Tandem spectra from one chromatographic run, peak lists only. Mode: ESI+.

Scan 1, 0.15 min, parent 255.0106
55.9346 : 51
56.9651 : 999
73.9916 : 65
95.0491 : 44
202.1196 : 40
231.9952 : 419
250.0059 : 435

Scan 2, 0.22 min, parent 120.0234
56.9651 : 69
84.9960 : 61
91.0541 : 110
97.0076 : 999
115.9696 : 74
120.0236 : 390

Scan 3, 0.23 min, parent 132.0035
55.9347 : 999
71.9294 : 361
72.9371 : 936
86.0967 : 199
90.9476 : 903
97.0076 : 845
99.0033 : 198
108.9579 : 198
122.0192 : 434
125.9611 : 186

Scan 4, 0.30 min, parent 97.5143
55.9347 : 999
56.9425 : 86
56.9651 : 683
57.0222 : 36
72.9371 : 686
90.9478 : 293

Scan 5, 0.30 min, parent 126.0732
56.9651 : 999
71.9519 : 117
84.9597 : 701
93.0367 : 70
102.9702 : 245
120.9809 : 136

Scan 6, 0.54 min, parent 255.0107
51.0233 : 51
55.9347 : 48
56.9651 : 999
72.9370 : 42
73.9914 : 51
95.0489 : 47
192.0412 : 31
231.9950 : 303
232.9995 : 33
250.0061 : 382

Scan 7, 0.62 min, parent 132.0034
55.9347 : 913
71.9293 : 278
72.9371 : 397
90.9476 : 999
97.0076 : 960
99.0032 : 314
108.9582 : 795
113.9636 : 230
122.0191 : 542
125.9609 : 300

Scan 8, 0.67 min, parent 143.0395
55.9347 : 999
56.9425 : 346
56.9651 : 446
72.9371 : 916
84.9597 : 403
90.9477 : 365
97.0076 : 226
113.9637 : 313
120.0235 : 160
131.9744 : 207

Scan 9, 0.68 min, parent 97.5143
55.9347 : 999
56.9425 : 183
56.9651 : 815
72.9372 : 860
73.9718 : 41
90.9476 : 319
91.9610 : 42

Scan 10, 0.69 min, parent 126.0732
56.9651 : 999
71.9519 : 117
84.9597 : 717
93.0367 : 98
102.9702 : 238
120.9807 : 146

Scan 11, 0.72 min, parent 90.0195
55.9347 : 263
56.9651 : 999
72.9372 : 132

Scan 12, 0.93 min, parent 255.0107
51.0233 : 80
56.9651 : 999
73.9914 : 44
231.9944 : 364
250.0057 : 324

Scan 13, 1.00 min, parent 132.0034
55.9347 : 973
71.9293 : 264
72.9371 : 414
90.9477 : 999
97.0076 : 861
99.0032 : 296
108.9583 : 756
113.9637 : 234
122.0192 : 459
125.9610 : 292

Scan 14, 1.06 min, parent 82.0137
56.9651 : 999
58.9981 : 161
71.0291 : 85
77.0082 : 110

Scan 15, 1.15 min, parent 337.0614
62.9819 : 64
80.9480 : 70
132.0033 : 144
146.0188 : 57
175.0450 : 42
178.0081 : 39
203.0763 : 41
204.0239 : 80
279.0554 : 63
337.0615 : 999

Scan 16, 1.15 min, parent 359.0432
62.9819 : 180
96.9217 : 84
132.0031 : 77
146.0186 : 38
199.9911 : 71
204.0245 : 77
255.0315 : 37
269.0485 : 240
301.0387 : 56
359.0433 : 999

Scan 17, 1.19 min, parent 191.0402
50.0053 : 11
62.9819 : 73
66.8954 : 12
122.9245 : 26
153.0473 : 14
173.0298 : 118
191.0402 : 999

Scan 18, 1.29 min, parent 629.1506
62.9820 : 59
315.0797 : 148
337.0616 : 999
338.0652 : 75
629.1498 : 140

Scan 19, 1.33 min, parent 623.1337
56.9651 : 999
72.9597 : 56
128.0020 : 39
142.0171 : 41
287.0562 : 72
331.0448 : 599
332.0479 : 34
349.0557 : 48
623.1319 : 134

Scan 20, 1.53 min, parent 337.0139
63.9425 : 648
80.9451 : 490
116.9662 : 999
132.0027 : 87
141.9979 : 150
183.0254 : 87
197.0772 : 114
215.0873 : 321
267.0446 : 125
311.0349 : 323

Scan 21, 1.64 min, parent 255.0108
51.0233 : 51
56.9651 : 999
73.9913 : 59
74.9754 : 68
95.0491 : 47
213.9841 : 40
231.9949 : 366
232.9982 : 37
250.0055 : 408
255.0113 : 46

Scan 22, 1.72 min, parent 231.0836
51.0234 : 28
53.0389 : 29
56.9651 : 920
70.0653 : 53
84.9599 : 118
101.0625 : 30
140.0027 : 30
158.0125 : 61
204.0182 : 131
231.0837 : 999

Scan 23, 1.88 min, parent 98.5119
55.9347 : 564
56.0383 : 76
56.9650 : 999
72.9372 : 576
90.9476 : 209
91.1283 : 97

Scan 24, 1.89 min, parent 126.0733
56.9651 : 999
71.9519 : 117
84.9597 : 740
93.0366 : 149
102.9702 : 248
120.9808 : 154

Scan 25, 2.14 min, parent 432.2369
56.9651 : 999
71.9518 : 40
189.0438 : 32
206.0703 : 73
224.0802 : 81
301.1428 : 68
319.1538 : 426
320.1574 : 57
337.1646 : 65
432.2379 : 211

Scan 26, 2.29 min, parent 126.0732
56.9651 : 999
71.9519 : 109
84.9597 : 628
93.0366 : 144
102.9703 : 197
120.9808 : 131

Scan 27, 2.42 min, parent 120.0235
53.0390 : 48
56.9650 : 116
78.9974 : 64
91.0543 : 83
91.9209 : 48
97.0076 : 999
120.0235 : 483

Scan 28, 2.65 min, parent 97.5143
55.9347 : 676
56.9425 : 66
56.9651 : 999
72.9371 : 506
90.9477 : 265

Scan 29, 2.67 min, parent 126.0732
56.9651 : 999
71.9519 : 110
84.9596 : 680
93.0367 : 155
102.9702 : 264
120.9808 : 163

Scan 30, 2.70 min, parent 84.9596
53.0024 : 60
56.9651 : 999
71.9519 : 117
84.9596 : 234

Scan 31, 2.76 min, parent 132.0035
53.0025 : 61
55.9347 : 543
56.9652 : 86
71.9293 : 111
72.9371 : 681
86.0964 : 999
90.9478 : 461
97.0076 : 631
99.0033 : 213
122.0193 : 446

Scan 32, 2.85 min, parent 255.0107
51.0233 : 91
55.9348 : 33
56.9651 : 999
73.9914 : 80
74.9754 : 51
95.0492 : 33
231.9949 : 376
250.0055 : 404
255.0111 : 33

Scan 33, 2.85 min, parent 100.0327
53.0025 : 59
55.0545 : 999
71.9252 : 34
83.0855 : 666

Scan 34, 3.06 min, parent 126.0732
56.9651 : 999
71.9519 : 127
84.9597 : 766
93.0366 : 178
102.9702 : 285
120.9809 : 172

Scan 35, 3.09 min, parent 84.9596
53.0027 : 44
56.9651 : 999
71.9519 : 155
84.9596 : 226

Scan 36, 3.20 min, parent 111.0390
53.9394 : 100
55.9347 : 434
56.9651 : 999
61.0715 : 50
70.9419 : 362
72.9371 : 298
88.9523 : 93

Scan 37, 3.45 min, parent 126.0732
56.9651 : 999
71.9520 : 104
84.9597 : 698
93.0366 : 189
102.9702 : 240
120.9809 : 136

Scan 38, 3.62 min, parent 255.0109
51.0233 : 65
55.9346 : 32
56.9651 : 999
73.9913 : 50
91.9251 : 34
95.0495 : 33
158.0268 : 34
231.9946 : 427
250.0056 : 423

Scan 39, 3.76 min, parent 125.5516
56.9651 : 999
71.9519 : 100
75.0261 : 46
79.0211 : 32
84.9596 : 700
93.0366 : 231
102.9702 : 185
120.9807 : 79

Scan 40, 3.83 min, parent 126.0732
56.9650 : 999
71.9519 : 128
84.9596 : 778
93.0366 : 259
102.9702 : 299
120.9808 : 167

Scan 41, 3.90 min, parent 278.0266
51.0233 : 56
56.9651 : 999
197.1735 : 61
231.9953 : 260
236.0724 : 126
250.0059 : 279
264.2114 : 58

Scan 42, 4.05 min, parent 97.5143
55.9347 : 360
56.9651 : 999
72.9370 : 245
90.9477 : 126

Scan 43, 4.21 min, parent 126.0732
56.9651 : 999
71.9519 : 105
75.0261 : 34
79.0210 : 40
84.9597 : 711
93.0367 : 297
102.9703 : 257
120.9809 : 138

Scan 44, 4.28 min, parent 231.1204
56.9650 : 587
64.0965 : 50
157.3865 : 63
231.1204 : 999

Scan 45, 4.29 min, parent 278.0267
55.9347 : 37
56.9650 : 999
74.9754 : 44
149.0236 : 37
231.9949 : 474
236.0718 : 205
237.0744 : 46
250.0055 : 471
255.0113 : 111
273.0220 : 71

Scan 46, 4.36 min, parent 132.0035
55.9347 : 527
56.9650 : 491
71.9292 : 110
72.9371 : 914
86.0964 : 459
90.9477 : 648
97.0077 : 999
99.0033 : 269
108.9581 : 129
122.0191 : 549

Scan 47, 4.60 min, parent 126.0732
56.9651 : 999
71.9519 : 123
75.0262 : 47
79.0210 : 34
84.9596 : 756
93.0366 : 312
102.9702 : 262
120.9808 : 137

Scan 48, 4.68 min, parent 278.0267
56.9651 : 999
73.9912 : 54
87.9845 : 47
106.0473 : 48
149.0233 : 48
231.9952 : 280
236.0728 : 131
250.0056 : 349
254.0816 : 43
255.0111 : 48

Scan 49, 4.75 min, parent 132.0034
55.9348 : 585
56.9650 : 337
72.9372 : 935
86.0963 : 393
88.0216 : 117
90.9475 : 546
97.0076 : 999
99.0032 : 450
113.9636 : 91
122.0192 : 466

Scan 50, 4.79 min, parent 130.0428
53.0026 : 87
55.9347 : 501
56.9651 : 156
57.0702 : 199
60.9579 : 185
71.9294 : 158
72.9371 : 205
88.9526 : 177
97.0076 : 999
120.0235 : 146

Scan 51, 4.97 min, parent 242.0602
56.9651 : 59
67.0544 : 99
69.0634 : 61
78.9968 : 101
91.9245 : 107
97.0076 : 999
163.0538 : 71
173.0389 : 337
191.0500 : 595
219.0448 : 72

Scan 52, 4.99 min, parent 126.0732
56.9651 : 999
71.9519 : 127
75.0261 : 57
79.0210 : 52
84.9596 : 778
93.0366 : 347
102.9703 : 234
120.9808 : 128

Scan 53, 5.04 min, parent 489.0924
62.9820 : 108
91.9215 : 36
421.1056 : 999
422.1112 : 106
489.0939 : 133

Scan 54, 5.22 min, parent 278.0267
56.9651 : 999
73.9916 : 51
79.9740 : 32
85.9216 : 31
194.9666 : 36
231.9949 : 382
236.0717 : 155
250.0045 : 416
255.0106 : 43

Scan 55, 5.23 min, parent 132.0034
55.9347 : 616
56.9650 : 640
71.9292 : 124
72.9372 : 742
86.0964 : 428
88.0214 : 122
90.9478 : 374
97.0076 : 999
99.0033 : 455
122.0191 : 585

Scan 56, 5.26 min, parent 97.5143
55.9347 : 328
56.9651 : 999
72.9371 : 251
90.9476 : 90

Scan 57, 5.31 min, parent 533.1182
51.0151 : 37
62.9820 : 171
103.9847 : 68
297.8014 : 46
465.1317 : 999
466.1321 : 165
533.1188 : 229

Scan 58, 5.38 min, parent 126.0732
56.9651 : 999
71.9519 : 132
75.0262 : 61
79.0210 : 46
84.9596 : 699
93.0366 : 346
102.9703 : 212
120.9807 : 116
126.0733 : 45

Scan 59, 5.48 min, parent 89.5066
55.9348 : 244
56.9651 : 999
72.9372 : 183

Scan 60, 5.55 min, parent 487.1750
288.8365 : 82
394.9531 : 79
429.1745 : 92
487.1773 : 999

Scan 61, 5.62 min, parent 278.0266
56.9650 : 999
74.9754 : 39
149.0231 : 41
213.9851 : 42
231.9948 : 483
236.0715 : 179
237.0741 : 42
250.0054 : 567
255.0109 : 116
273.0204 : 77

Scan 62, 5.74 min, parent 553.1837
62.9818 : 67
90.0378 : 39
91.9232 : 161
103.9845 : 39
118.9716 : 138
339.9123 : 39
343.8764 : 36
517.9782 : 42
553.1848 : 999

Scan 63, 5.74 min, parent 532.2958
103.0388 : 946
112.0070 : 98
127.0571 : 97
128.9196 : 127
194.2490 : 107
283.8743 : 108
297.1275 : 115
341.8591 : 104
470.7335 : 128
532.2966 : 999

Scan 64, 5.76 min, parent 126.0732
56.9651 : 999
71.9518 : 124
75.0261 : 69
79.0210 : 57
84.9597 : 760
93.0366 : 580
94.0360 : 32
102.9702 : 231
120.9807 : 82
126.0734 : 37

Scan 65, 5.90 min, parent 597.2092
61.9743 : 47
62.9819 : 180
77.9687 : 38
103.9843 : 66
108.9529 : 31
108.9708 : 34
118.9714 : 283
135.1797 : 34
365.7875 : 36
597.2103 : 999

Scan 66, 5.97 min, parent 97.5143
55.9347 : 213
56.9651 : 999
72.9371 : 162
90.9477 : 87

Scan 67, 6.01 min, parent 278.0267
56.9650 : 999
213.9841 : 44
231.9948 : 405
236.0714 : 134
237.0750 : 56
250.0055 : 502
255.0110 : 102
273.0215 : 51

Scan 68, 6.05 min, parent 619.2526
62.9819 : 87
91.9224 : 220
103.0389 : 82
103.9847 : 45
118.9718 : 67
350.9155 : 53
520.6265 : 55
535.7108 : 49
542.3940 : 53
619.2527 : 999

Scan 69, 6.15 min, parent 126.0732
56.9651 : 999
71.9518 : 88
75.0260 : 91
79.0211 : 57
84.9597 : 774
93.0366 : 632
102.9702 : 221
120.9807 : 72
126.0735 : 54

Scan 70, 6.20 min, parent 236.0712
55.9349 : 52
56.9651 : 999
73.9914 : 61
91.9240 : 109
231.9948 : 214
236.0723 : 130

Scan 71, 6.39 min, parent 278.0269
56.9651 : 999
73.9914 : 49
213.9836 : 37
231.9951 : 354
236.0718 : 98
250.0054 : 335
255.0108 : 91
261.0739 : 175

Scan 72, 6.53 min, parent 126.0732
56.9651 : 999
61.0107 : 51
71.9519 : 117
75.0261 : 136
79.0210 : 96
84.9596 : 842
93.0366 : 946
102.9703 : 186
120.9810 : 72
126.0734 : 72

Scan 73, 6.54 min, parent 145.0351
56.9651 : 401
62.9292 : 437
78.9971 : 110
84.9596 : 286
88.0756 : 101
97.0076 : 999
102.9702 : 114
120.9810 : 64
121.9659 : 150
122.0192 : 918

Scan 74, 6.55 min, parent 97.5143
55.9347 : 209
56.9651 : 999
72.9372 : 138
90.9477 : 71

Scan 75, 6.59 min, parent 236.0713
55.9347 : 57
56.9651 : 999
73.9914 : 100
91.9252 : 49
231.9954 : 291
236.0708 : 63

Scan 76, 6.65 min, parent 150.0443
61.0109 : 158
62.9900 : 546
75.0263 : 175
79.0210 : 573
81.0002 : 249
91.0572 : 999
93.0367 : 799
95.0154 : 284
96.9952 : 196
108.9044 : 136

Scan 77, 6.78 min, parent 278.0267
56.9650 : 999
73.9915 : 52
231.9955 : 503
232.9991 : 32
236.0719 : 120
250.0056 : 486
251.0083 : 47
255.0108 : 113
267.2221 : 32

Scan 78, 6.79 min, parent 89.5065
55.9346 : 403
56.9651 : 999
72.9373 : 255
78.9265 : 33

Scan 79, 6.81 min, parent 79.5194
53.0025 : 156
56.9650 : 999
63.9981 : 59

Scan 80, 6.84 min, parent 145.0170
56.9651 : 999
62.9292 : 116
84.9597 : 64
88.0756 : 44
97.0075 : 258
99.0804 : 37
119.0015 : 36
121.9661 : 47
122.0191 : 218
137.0120 : 40

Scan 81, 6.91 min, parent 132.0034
53.0025 : 79
55.9346 : 429
56.9650 : 252
72.9370 : 487
86.0963 : 416
90.9476 : 383
97.0076 : 999
99.0034 : 436
108.9581 : 91
122.0192 : 615

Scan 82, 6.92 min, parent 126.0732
56.9651 : 999
71.9519 : 106
75.0261 : 30
79.0210 : 39
84.9596 : 746
93.0366 : 303
102.9702 : 225
120.9807 : 116

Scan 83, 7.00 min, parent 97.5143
55.9347 : 191
56.9651 : 999
72.9372 : 143
90.9474 : 78

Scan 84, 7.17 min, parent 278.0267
56.9651 : 999
73.9913 : 46
231.9948 : 533
236.0716 : 104
250.0053 : 467
255.0103 : 54
256.0122 : 31

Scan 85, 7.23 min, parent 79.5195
53.0025 : 169
56.9651 : 999
63.9979 : 44

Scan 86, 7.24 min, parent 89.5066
55.9347 : 687
56.9651 : 999
57.9351 : 46
72.9371 : 365

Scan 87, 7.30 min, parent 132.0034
53.0026 : 141
55.9348 : 381
56.9651 : 200
57.9350 : 135
72.9372 : 370
86.0964 : 306
90.9477 : 361
97.0076 : 999
99.0033 : 434
122.0191 : 705

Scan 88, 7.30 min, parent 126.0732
56.9651 : 999
71.9519 : 108
84.9597 : 646
93.0366 : 101
102.9702 : 217
120.9807 : 121

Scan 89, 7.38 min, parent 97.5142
55.9348 : 215
56.9651 : 999
72.9371 : 138
90.9476 : 72

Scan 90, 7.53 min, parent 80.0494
53.0025 : 284
56.9650 : 999
68.8600 : 39
80.0496 : 165

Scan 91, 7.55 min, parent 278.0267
56.9651 : 999
73.9914 : 43
91.9236 : 44
231.9950 : 388
236.0711 : 66
250.0054 : 542
255.0112 : 56
273.0227 : 37

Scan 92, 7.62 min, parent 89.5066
55.9347 : 447
56.9651 : 999
57.9349 : 33
72.9372 : 326
74.0126 : 33

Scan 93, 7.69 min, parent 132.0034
53.0025 : 159
55.9347 : 506
57.9351 : 333
72.9373 : 394
86.0964 : 496
88.0214 : 286
90.9476 : 437
97.0076 : 999
99.0032 : 564
122.0193 : 769

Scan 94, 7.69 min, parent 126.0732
56.9651 : 999
71.9519 : 120
84.9596 : 633
93.0367 : 131
102.9702 : 238
120.9806 : 147

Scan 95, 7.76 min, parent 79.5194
52.6089 : 37
53.0026 : 553
56.9651 : 999
62.7839 : 41
63.2833 : 45
63.9979 : 63

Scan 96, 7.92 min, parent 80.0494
53.0025 : 311
56.9650 : 999
58.3815 : 47
59.6626 : 45
80.0495 : 130

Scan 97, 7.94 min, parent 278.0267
56.9651 : 999
73.9914 : 68
231.9943 : 417
236.0715 : 68
250.0061 : 401
251.0105 : 35
255.0107 : 48
273.0219 : 55

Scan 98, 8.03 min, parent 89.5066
55.9348 : 714
56.9651 : 999
57.9349 : 88
72.9370 : 561

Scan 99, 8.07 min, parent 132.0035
55.9348 : 302
56.9651 : 85
57.9351 : 155
72.9370 : 321
86.0963 : 396
88.0212 : 116
90.9476 : 291
97.0075 : 999
99.0033 : 471
122.0193 : 630

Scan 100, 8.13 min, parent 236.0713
56.9650 : 999
57.0703 : 44
73.9914 : 71
80.9215 : 46
141.0505 : 48
231.9941 : 393
236.0717 : 106

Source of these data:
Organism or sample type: Homo sapiens
Mass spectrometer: Q Exactive
Run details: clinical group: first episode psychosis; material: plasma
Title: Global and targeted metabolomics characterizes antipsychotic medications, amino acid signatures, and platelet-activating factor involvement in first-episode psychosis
